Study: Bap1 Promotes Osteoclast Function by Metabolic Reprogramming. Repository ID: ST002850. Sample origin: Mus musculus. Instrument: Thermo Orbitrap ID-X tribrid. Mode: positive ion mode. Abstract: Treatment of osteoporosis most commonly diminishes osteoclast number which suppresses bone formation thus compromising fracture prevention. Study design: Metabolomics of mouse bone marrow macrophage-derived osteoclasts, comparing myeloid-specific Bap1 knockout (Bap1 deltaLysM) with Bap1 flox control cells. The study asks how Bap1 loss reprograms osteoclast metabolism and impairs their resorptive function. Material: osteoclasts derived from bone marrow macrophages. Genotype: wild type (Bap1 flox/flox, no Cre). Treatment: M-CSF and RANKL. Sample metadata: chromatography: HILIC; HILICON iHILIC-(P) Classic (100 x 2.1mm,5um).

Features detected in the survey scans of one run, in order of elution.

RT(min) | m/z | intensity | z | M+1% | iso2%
4.92 | 282.118 | 1.8e5 | 1 | 10 | -
4.92 | 593.205 | 1.4e5 | 1 | 25 | -
4.92 | 121.028 | 1.1e5 | - | - | -
4.92 | 196.073 | 6.2e4 | - | - | -
4.92 | 196.060 | 5.0e4 | - | - | -
4.92 | 488.283 | 3.5e4 | - | - | -
4.92 | 286.679 | 3.2e4 | - | - | -
4.92 | 902.310 | 3.1e4 | - | - | -
4.92 | 133.063 | 2.8e4 | - | - | -
4.92 | 353.722 | 2.7e4 | - | - | -
4.92 | 220.093 | 2.1e4 | - | - | -
4.92 | 275.089 | 2.1e4 | - | - | -
4.92 | 336.110 | 2.0e4 | - | - | -
4.92 | 470.272 | 2.0e4 | - | - | -
4.92 | 575.314 | 1.8e4 | - | - | -
4.92 | 545.341 | 1.4e4 | - | - | -
4.95 | 641.201 | 1.3e5 | 1 | 31 | -
4.95 | 505.280 | 1.3e5 | - | - | -
4.95 | 250.092 | 7.5e4 | - | - | -
4.95 | 636.246 | 7.5e4 | - | - | -
4.95 | 151.039 | 7.3e4 | - | - | -
4.95 | 332.711 | 6.5e4 | - | - | -
4.95 | 215.055 | 6.1e4 | - | - | -
4.95 | 672.362 | 5.7e4 | - | - | -
4.95 | 167.034 | 5.6e4 | - | - | -
4.95 | 391.234 | 4.3e4 | - | - | -
4.95 | 150.055 | 4.2e4 | - | - | -
4.95 | 238.071 | 3.7e4 | - | - | -
4.95 | 603.288 | 3.1e4 | - | - | -
4.95 | 413.177 | 3.0e4 | - | - | -
4.95 | 430.771 | 2.9e4 | - | - | -
4.95 | 68.523 | 2.1e4 | - | - | -
4.95 | 68.523 | 2.1e4 | - | - | -
4.95 | 365.207 | 2.0e4 | - | - | -
4.95 | 388.073 | 1.9e4 | - | - | -
4.95 | 77.528 | 1.8e4 | - | - | -
4.95 | 77.528 | 1.5e4 | - | - | -
4.95 | 154.050 | 1.4e4 | - | - | -
4.98 | 643.281 | 1.6e5 | 2 | 68 | -
4.98 | 976.447 | 1.6e5 | 1 | 56 | -
4.98 | 197.044 | 7.6e4 | - | - | -
4.98 | 400.227 | 6.8e4 | 2 | 46 | -
4.98 | 473.272 | 6.7e4 | - | - | -
4.98 | 143.082 | 5.9e4 | - | - | -
4.98 | 705.345 | 5.9e4 | 2 | 80 | -
4.98 | 214.071 | 5.6e4 | - | - | -
4.98 | 414.087 | 5.3e4 | - | - | -
4.98 | 654.357 | 4.3e4 | - | - | -
4.98 | 563.283 | 3.2e4 | - | - | -
4.98 | 345.213 | 2.6e4 | - | - | -
4.98 | 508.288 | 2.5e4 | - | - | -
4.98 | 458.298 | 2.5e4 | - | - | -
4.98 | 125.107 | 2.2e4 | - | - | -
4.98 | 103.131 | 2.2e4 | - | - | -
4.98 | 290.269 | 2.1e4 | - | - | -
5.01 | 229.155 | 1.3e5 | - | - | -
5.01 | 557.341 | 1.3e5 | 1 | 21 | -
5.01 | 587.315 | 8.0e4 | - | - | -
5.01 | 430.277 | 7.1e4 | - | - | -
5.01 | 399.235 | 6.6e4 | - | - | -
5.01 | 672.722 | 4.8e4 | - | - | -
5.01 | 531.325 | 4.8e4 | - | - | -
5.01 | 179.034 | 4.5e4 | - | - | -
5.01 | 762.424 | 4.5e4 | - | - | -
5.01 | 543.314 | 3.7e4 | - | - | -
5.01 | 320.692 | 2.8e4 | - | - | -
5.01 | 371.228 | 1.8e4 | - | - | -
5.01 | 226.180 | 1.7e4 | - | - | -
5.01 | 111.055 | 1.7e4 | - | - | -
5.03 | 248.113 | 4.1e4 | - | - | -
5.03 | 482.272 | 3.9e4 | - | - | -
5.03 | 798.402 | 3.7e4 | - | - | -
5.03 | 876.432 | 3.4e4 | - | - | -
5.03 | 574.308 | 2.8e4 | - | - | -
5.03 | 139.095 | 2.0e4 | - | - | -
5.03 | 86.060 | 1.9e4 | - | - | -
5.03 | 247.048 | 1.6e4 | - | - | -
5.03 | 433.241 | 1.4e4 | - | - | -
5.06 | 147.044 | 2.0e5 | 1 | 10 | -
5.06 | 162.118 | 1.6e5 | - | - | -
5.06 | 95.049 | 1.6e5 | - | - | -
5.06 | 162.119 | 1.2e5 | - | - | -
5.06 | 361.221 | 7.7e4 | - | - | -
5.06 | 798.576 | 6.8e4 | - | - | -
5.06 | 162.122 | 6.1e4 | - | - | -
5.06 | 101.017 | 5.5e4 | - | - | -
5.06 | 162.124 | 4.0e4 | - | - | -
5.06 | 408.235 | 3.3e4 | - | - | -
5.06 | 677.745 | 3.1e4 | - | - | -
5.06 | 137.060 | 2.9e4 | - | - | -
5.06 | 239.139 | 2.7e4 | - | - | -
5.09 | 147.022 | 1.6e5 | - | - | -
5.09 | 460.277 | 1.5e5 | 1 | 21 | -
5.09 | 391.212 | 1.3e5 | - | - | -
5.09 | 102.091 | 1.3e5 | - | - | -
5.09 | 173.479 | 1.3e5 | - | - | -
5.09 | 163.109 | 1.2e5 | - | - | -
5.09 | 815.462 | 1.1e5 | 1 | 40 | -
5.09 | 302.207 | 8.7e4 | - | - | -
5.09 | 103.039 | 7.4e4 | - | - | -
